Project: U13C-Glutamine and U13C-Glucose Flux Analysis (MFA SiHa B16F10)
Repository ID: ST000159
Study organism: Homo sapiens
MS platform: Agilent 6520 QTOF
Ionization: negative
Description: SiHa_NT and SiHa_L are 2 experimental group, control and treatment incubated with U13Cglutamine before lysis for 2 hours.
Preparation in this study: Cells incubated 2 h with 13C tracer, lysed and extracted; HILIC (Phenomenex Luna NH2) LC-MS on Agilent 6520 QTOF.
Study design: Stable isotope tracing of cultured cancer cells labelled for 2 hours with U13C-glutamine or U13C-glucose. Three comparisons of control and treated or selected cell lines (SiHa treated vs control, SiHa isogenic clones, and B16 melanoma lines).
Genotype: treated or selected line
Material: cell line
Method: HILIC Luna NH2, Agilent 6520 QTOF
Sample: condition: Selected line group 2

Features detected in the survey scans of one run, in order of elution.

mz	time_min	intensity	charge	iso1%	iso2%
392.858	13.72	1.1e3	-	-	-
352.862	13.73	1.9e3	-	-	-
280.900	13.73	1.1e3	-	-	-
222.928	13.75	1.9e3	-	-	-
322.891	13.75	1.4e3	-	-	-
652.788	13.77	1.8e3	-	-	-
134.045	13.77	1.7e3	-	-	-
672.134	13.77	1.2e3	-	-	-
205.053	13.78	1.3e3	-	-	-
667.117	13.80	2.2e3	1	32	-
286.894	13.80	1.4e3	-	-	-
550.085	13.82	1.7e3	-	-	-
163.048	13.82	1.4e3	-	-	-
572.066	13.82	1.4e3	-	-	-
689.100	13.82	1.2e3	-	-	-
545.069	13.83	4.0e3	1	21	22
567.051	13.83	3.3e3	-	-	-
368.884	13.83	2.2e3	-	-	-
295.905	13.83	1.6e3	-	-	-
233.047	13.83	1.3e3	-	-	-
718.759	13.85	3.2e3	-	-	-
203.055	13.85	1.9e3	-	-	-
562.034	13.85	1.8e3	1	34	41
246.899	13.85	1.8e3	-	-	-
758.753	13.85	1.7e3	-	-	-
285.049	13.85	1.7e3	-	-	-
662.100	13.85	1.5e3	-	-	-
540.053	13.87	2.1e3	-	-	-
373.058	13.87	1.2e3	-	-	-
434.855	13.88	3.6e3	1	15	-
288.892	13.88	1.4e3	-	-	-
275.104	13.88	1.1e3	-	-	-
347.885	13.90	2.6e3	-	-	-
333.063	13.90	1.8e3	-	-	-
345.073	13.90	1.2e3	-	-	-
262.925	13.90	1.1e3	-	-	-
349.010	13.90	1.1e3	-	-	-
540.818	13.92	2.7e3	-	-	-
608.947	13.92	2.5e3	-	-	-
401.872	13.92	1.4e3	-	-	-
273.045	13.92	1.4e3	-	-	-
930.688	13.93	3.1e3	-	-	-
263.069	13.93	2.6e3	-	-	-
243.042	13.93	2.2e3	-	-	-
221.057	13.93	2.0e3	-	-	-
178.979	13.93	1.2e3	-	-	-
864.717	13.95	1.3e3	-	-	-
416.890	13.97	2.1e3	-	-	-
428.849	13.97	1.6e3	-	-	-
434.943	13.97	1.4e3	-	-	-
251.062	13.98	3.0e3	-	-	-
674.919	13.98	1.7e3	-	-	-
646.783	13.98	1.3e3	-	-	-
556.795	13.98	1.3e3	-	-	-
192.069	13.98	1.2e3	-	-	-
267.094	14.00	2.7e3	-	-	-
562.800	14.00	2.2e3	-	-	-
313.185	14.00	1.9e3	-	-	-
268.924	14.00	1.4e3	-	-	-
285.095	14.00	1.4e3	-	-	-
222.927	14.02	1.8e3	-	-	-
970.679	14.03	1.1e3	-	-	-
189.943	14.05	1.5e3	-	-	-
345.013	14.05	1.4e3	-	-	-
271.094	14.10	1.2e3	-	-	-
350.871	14.12	2.0e3	-	-	-
401.870	14.13	1.3e3	-	-	-
310.879	14.17	1.8e3	-	-	-
158.951	14.17	1.5e3	-	-	-
285.047	14.17	1.4e3	-	-	-
322.886	14.17	1.3e3	-	-	-
242.946	14.17	1.3e3	-	-	-
263.070	14.20	1.7e3	-	-	-
233.048	14.20	1.7e3	-	-	-
162.960	14.23	3.4e3	-	-	-
416.890	14.25	1.3e3	-	-	-
176.929	14.27	1.3e3	-	-	-
189.063	14.27	1.2e3	-	-	-
416.840	14.30	1.4e3	-	-	-
134.973	14.32	3.1e3	-	-	-
136.938	14.32	2.6e3	-	-	-
283.264	14.32	1.2e3	-	-	-
124.964	14.33	2.9e3	-	-	-
174.956	14.33	1.4e3	-	-	-
263.067	14.35	1.8e3	-	-	-
227.198	14.35	1.1e3	-	-	-
246.902	14.38	1.6e3	-	-	-
253.023	14.40	1.3e3	-	-	-
98.953	14.45	3.0e3	-	-	-
375.976	14.45	1.6e3	-	-	-
216.922	14.45	1.2e3	-	-	-
178.975	14.50	1.9e3	-	-	-
605.915	14.50	1.7e3	-	-	-
176.047	14.52	2.5e3	-	-	-
389.989	14.53	1.5e3	-	-	-
251.065	14.53	1.2e3	-	-	-
275.121	14.55	2.9e3	-	-	-
406.157	14.55	1.2e3	-	-	-
462.857	14.55	1.1e3	-	-	-
222.936	14.57	1.4e3	-	-	-
441.134	14.57	1.2e3	-	-	-
441.947	14.58	2.1e3	-	-	-
455.963	14.58	2.1e3	-	-	-
295.989	14.58	2.0e3	-	-	-
350.003	14.60	3.0e3	-	-	-
357.169	14.60	2.6e3	-	-	-
154.062	14.60	2.5e3	-	-	-
286.043	14.60	2.3e3	-	-	-
328.163	14.60	1.9e3	-	-	-
246.924	14.60	1.7e3	-	-	-
297.106	14.60	1.5e3	-	-	-
177.038	14.60	1.4e3	-	-	-
310.005	14.62	2.4e3	-	-	-
123.994	14.62	2.1e3	-	-	-
288.926	14.62	1.5e3	-	-	-
704.997	14.62	1.5e3	-	-	-
214.940	14.62	1.3e3	-	-	-
401.966	14.62	1.3e3	-	-	-
331.181	14.63	3.3e3	-	-	-
375.974	14.63	3.2e3	-	-	-
152.013	14.63	2.0e3	-	-	-
118.050	14.63	1.8e3	-	-	-
258.908	14.63	1.7e3	-	-	-
277.127	14.63	1.6e3	-	-	-
312.020	14.63	1.5e3	-	-	-
346.065	14.63	1.4e3	-	-	-
240.894	14.63	1.3e3	-	-	-
240.954	14.63	1.3e3	-	-	-
286.988	14.63	1.2e3	-	-	-
178.973	14.65	2.8e3	-	-	-
599.034	14.65	2.4e3	-	-	-
236.922	14.65	2.0e3	-	-	-
433.293	14.65	1.9e3	-	-	-
461.113	14.65	1.9e3	1	33	-
705.992	14.65	1.7e3	-	-	-
169.045	14.65	1.7e3	-	-	-
389.992	14.65	1.5e3	-	-	-
260.999	14.65	1.4e3	-	-	-
262.935	14.65	1.3e3	-	-	-
447.126	14.65	1.2e3	-	-	-
284.024	14.65	1.2e3	-	-	-
382.031	14.65	1.2e3	-	-	-
521.072	14.65	1.2e3	-	-	-
322.011	14.67	2.4e3	-	-	-
204.980	14.67	2.4e3	-	-	-
196.930	14.67	2.3e3	-	-	-
214.937	14.67	1.8e3	-	-	-
280.037	14.67	1.7e3	-	-	-
118.953	14.68	3.3e3	-	-	-
167.035	14.68	3.1e3	-	-	-
295.990	14.68	2.1e3	-	-	-
527.062	14.68	1.7e3	-	-	-
242.946	14.68	1.6e3	-	-	-
521.080	14.68	1.5e3	-	-	-
471.086	14.70	1.9e3	1	22	-
324.083	14.70	1.6e3	-	-	-
527.067	14.70	1.3e3	-	-	-
483.094	14.72	3.3e3	1	24	18
95.962	14.72	3.0e3	-	-	-
243.083	14.72	3.0e3	-	-	-
350.006	14.72	2.9e3	-	-	-
449.107	14.72	2.7e3	1	21	-
174.059	14.75	2.0e3	-	-	-
200.901	14.75	1.9e3	-	-	-
256.898	14.75	1.9e3	-	-	-
441.950	14.75	1.7e3	-	-	-
192.070	14.75	1.5e3	-	-	-
218.911	14.77	3.0e3	-	-	-
580.077	14.77	1.4e3	-	-	-
271.093	14.77	1.4e3	-	-	-
261.126	14.77	1.3e3	-	-	-
435.944	14.77	1.2e3	-	-	-
291.102	14.78	1.3e3	-	-	-
536.114	14.80	3.0e3	1	39	24
274.906	14.80	1.1e3	-	-	-
558.098	14.82	2.6e3	-	-	-
447.274	14.82	1.2e3	-	-	-
457.033	14.83	1.6e3	-	-	-
480.994	14.85	2.6e3	1	32	-
289.110	14.85	1.7e3	-	-	-
356.046	14.87	1.7e3	-	-	-
520.991	14.87	1.7e3	-	-	-
271.097	14.88	1.5e3	-	-	-
415.022	14.90	3.3e3	1	27	-
377.027	14.92	1.5e3	-	-	-
292.125	14.92	1.3e3	-	-	-
256.903	14.92	1.2e3	-	-	-
180.946	14.93	1.2e3	-	-	-
181.005	14.95	1.3e3	-	-	-
178.977	15.00	1.4e3	-	-	-
285.099	15.00	1.2e3	-	-	-
258.915	15.00	1.2e3	-	-	-
230.926	15.02	1.6e3	-	-	-
442.114	15.07	2.3e3	-	-	-
204.969	15.07	1.3e3	-	-	-
310.881	15.07	1.2e3	-	-	-
461.286	15.08	1.2e3	-	-	-
275.107	15.10	1.4e3	-	-	-
473.290	15.12	1.2e3	-	-	-
177.036	15.18	2.0e3	-	-	-
244.050	15.18	1.6e3	-	-	-
416.268	15.20	1.7e3	1	36	-
263.006	15.20	1.4e3	-	-	-
374.028	15.22	2.9e3	-	-	-
274.090	15.22	1.8e3	-	-	-
272.089	15.23	3.6e3	-	-	-
143.046	15.23	2.1e3	-	-	-
312.092	15.23	1.5e3	-	-	-
394.004	15.25	2.2e3	1	37	51
275.105	15.25	2.0e3	-	-	-
271.100	15.25	1.4e3	-	-	-
304.057	15.25	1.4e3	-	-	-
154.027	15.27	1.8e3	-	-	-
477.986	15.27	1.8e3	1	35	-
405.158	15.28	2.3e3	-	-	-
233.047	15.28	2.0e3	-	-	-
635.145	15.28	1.3e3	-	-	-
333.076	15.30	2.5e3	-	-	-
230.929	15.32	1.5e3	-	-	-
253.021	15.32	1.5e3	-	-	-
164.968	15.33	2.2e3	-	-	-
528.166	15.37	2.4e3	-	-	-
514.220	15.38	1.7e3	2	54	-
258.920	15.38	1.5e3	-	-	-
548.146	15.42	2.6e3	1	37	-
295.043	15.43	3.4e3	1	26	-
350.869	15.43	1.4e3	-	-	-
310.887	15.43	1.3e3	-	-	-
154.060	15.43	1.2e3	-	-	-
473.285	15.43	1.2e3	-	-	-
247.047	15.45	2.1e3	-	-	-
304.061	15.50	1.2e3	-	-	-
233.924	15.52	1.3e3	-	-	-
245.113	15.53	2.0e3	-	-	-
233.052	15.53	1.8e3	-	-	-
389.060	15.53	1.6e3	-	-	-
157.122	15.53	1.3e3	-	-	-
455.104	15.55	2.2e3	-	-	-
479.044	15.55	2.0e3	-	-	-
283.264	15.55	1.4e3	-	-	-
292.893	15.57	1.3e3	-	-	-
334.094	15.58	2.2e3	-	-	-
285.103	15.58	2.2e3	-	-	-
332.077	15.58	1.8e3	-	-	-
242.080	15.58	1.6e3	-	-	-
117.031	15.58	1.1e3	-	-	-
501.029	15.60	1.6e3	1	33	-
202.054	15.60	1.2e3	-	-	-
345.084	15.60	1.2e3	-	-	-
479.039	15.62	1.7e3	-	-	-
164.967	15.62	1.6e3	-	-	-
725.190	15.62	1.5e3	-	-	-
216.921	15.62	1.2e3	-	-	-
456.106	15.62	1.2e3	-	-	-
157.077	15.63	4.1e3	-	-	-
417.049	15.63	2.5e3	1	27	-
707.180	15.63	2.1e3	1	45	25
507.056	15.63	2.0e3	1	38	-
137.072	15.63	1.7e3	-	-	-
751.145	15.63	1.3e3	-	-	-
193.059	15.63	1.1e3	-	-	-
228.126	15.65	2.9e3	-	-	-
239.060	15.65	2.0e3	-	-	-
667.190	15.65	1.3e3	1	40	28
685.193	15.65	1.2e3	1	60	-
523.013	15.65	1.2e3	-	-	-
391.062	15.65	1.2e3	-	-	-
310.099	15.67	3.3e3	-	-	-
377.055	15.67	3.0e3	-	-	-
375.081	15.67	1.7e3	-	-	-
389.071	15.67	1.6e3	-	-	-
350.094	15.67	1.5e3	-	-	-
253.023	15.67	1.4e3	-	-	-
729.160	15.67	1.3e3	-	-	-
217.103	15.67	1.2e3	-	-	-
689.170	15.67	1.1e3	-	-	-
461.038	15.68	2.8e3	-	-	-
409.049	15.68	2.2e3	-	-	-
357.086	15.68	2.1e3	-	-	-
515.011	15.70	1.8e3	-	-	-
198.962	15.72	1.9e3	-	-	-
331.082	15.72	1.5e3	-	-	-
157.118	15.72	1.4e3	-	-	-
371.048	15.73	1.6e3	-	-	-
329.032	15.75	3.2e3	-	-	-
193.062	15.75	1.3e3	-	-	-
208.071	15.77	1.1e3	-	-	-
188.057	15.78	3.2e3	-	-	-
190.062	15.78	2.2e3	-	-	-
196.023	15.78	1.9e3	-	-	-
114.021	15.80	1.2e3	-	-	-
132.057	15.82	3.4e3	-	-	-
180.062	15.82	1.7e3	-	-	-
189.059	15.82	1.6e3	-	-	-
134.063	15.82	1.2e3	-	-	-
159.065	15.83	1.9e3	-	-	-
198.964	15.83	1.8e3	-	-	-
187.098	15.83	1.7e3	-	-	-
165.059	15.85	3.4e3	-	-	-
154.087	15.85	2.8e3	-	-	-
232.061	15.85	2.0e3	-	-	-
208.029	15.85	1.6e3	-	-	-
198.030	15.85	1.1e3	-	-	-
210.029	15.87	3.7e3	-	-	-
232.058	15.88	2.1e3	-	-	-
254.959	15.88	1.8e3	-	-	-
131.047	15.88	1.7e3	-	-	-
147.030	15.90	2.5e3	-	-	-
78.960	15.90	1.7e3	-	-	-
96.971	15.90	1.3e3	-	-	-
131.041	15.92	2.0e3	-	-	-
120.982	15.92	1.2e3	-	-	-
327.998	15.93	1.1e3	-	-	-
690.084	15.95	2.8e3	1	36	-
188.061	15.95	1.2e3	-	-	-
139.001	15.97	4.2e3	-	-	-
112.041	15.97	2.0e3	-	-	-
309.091	15.97	1.7e3	-	-	-
550.087	15.97	1.5e3	-	-	-
244.906	15.97	1.5e3	-	-	-
122.026	15.97	1.3e3	-	-	-
118.017	15.98	4.1e3	-	-	-
668.102	15.98	3.5e3	1	29	27
310.886	15.98	1.8e3	-	-	-
673.118	16.00	2.3e3	-	-	-
545.071	16.00	2.3e3	1	33	26
176.929	16.00	1.9e3	-	-	-
695.100	16.00	1.8e3	1	23	-
712.065	16.00	1.4e3	-	-	-
120.033	16.02	1.4e3	-	-	-
620.119	16.03	3.2e3	-	-	-
73.030	16.05	2.2e3	-	-	-
71.016	16.05	2.0e3	-	-	-
650.041	16.07	2.4e3	1	46	-
656.060	16.07	2.1e3	-	-	-
236.991	16.07	1.2e3	-	-	-
636.080	16.08	3.5e3	1	51	-
641.099	16.08	3.3e3	1	56	33
610.086	16.08	3.2e3	-	-	-
635.079	16.10	3.2e3	-	-	-
638.090	16.10	1.8e3	-	-	-
658.064	16.10	1.8e3	1	43	49
663.083	16.10	1.5e3	1	63	-
628.056	16.12	4.0e3	1	39	-
621.112	16.12	2.0e3	1	49	-
631.059	16.12	1.4e3	-	-	-
330.066	16.12	1.2e3	-	-	-
672.029	16.12	1.1e3	-	-	-
616.106	16.13	4.0e3	-	-	-
640.096	16.13	2.4e3	-	-	-
609.079	16.13	2.3e3	-	-	-
116.008	16.13	1.8e3	-	-	-
302.534	16.13	1.3e3	-	-	-
305.544	16.13	1.3e3	-	-	-
622.055	16.13	1.2e3	-	-	-
597.063	16.15	2.9e3	-	-	-
632.066	16.15	1.4e3	-	-	-
216.921	16.15	1.2e3	-	-	-
784.148	16.15	1.1e3	-	-	-
639.091	16.17	3.5e3	-	-	-
655.056	16.17	2.6e3	-	-	-
147.028	16.17	2.0e3	-	-	-
569.062	16.17	1.9e3	-	-	-
657.064	16.17	1.8e3	-	-	-
471.048	16.17	1.4e3	-	-	-
642.082	16.17	1.3e3	-	-	-
630.061	16.17	1.3e3	-	-	-
565.052	16.17	1.2e3	1	50	88
451.073	16.17	1.2e3	-	-	-
449.067	16.18	3.2e3	1	43	-
595.056	16.18	2.3e3	-	-	-
174.955	16.18	2.2e3	-	-	-
176.928	16.18	1.8e3	-	-	-
233.049	16.18	1.4e3	-	-	-
570.065	16.22	3.9e3	-	-	-
596.058	16.22	2.2e3	-	-	-
568.063	16.22	2.0e3	-	-	-
430.097	16.22	1.5e3	-	-	-
310.889	16.22	1.2e3	-	-	-
304.060	16.22	1.2e3	-	-	-
247.038	16.23	2.6e3	-	-	-
469.044	16.23	2.0e3	1	30	-
429.091	16.25	2.9e3	-	-	-
177.048	16.25	2.4e3	-	-	-
171.065	16.25	1.7e3	-	-	-
592.045	16.25	1.4e3	-	-	-
208.935	16.27	1.5e3	-	-	-
264.902	16.27	1.2e3	-	-	-
286.911	16.27	1.2e3	-	-	-
308.082	16.28	3.7e3	-	-	-
305.046	16.28	1.7e3	-	-	-
193.036	16.28	1.1e3	-	-	-
236.987	16.32	3.2e3	-	-	-
523.047	16.32	2.5e3	1	33	64
309.084	16.32	2.2e3	-	-	-
211.123	16.32	2.2e3	-	-	-
258.907	16.32	1.9e3	-	-	-
316.970	16.32	1.7e3	-	-	-
255.233	16.32	1.6e3	-	-	-
176.921	16.32	1.6e3	-	-	-
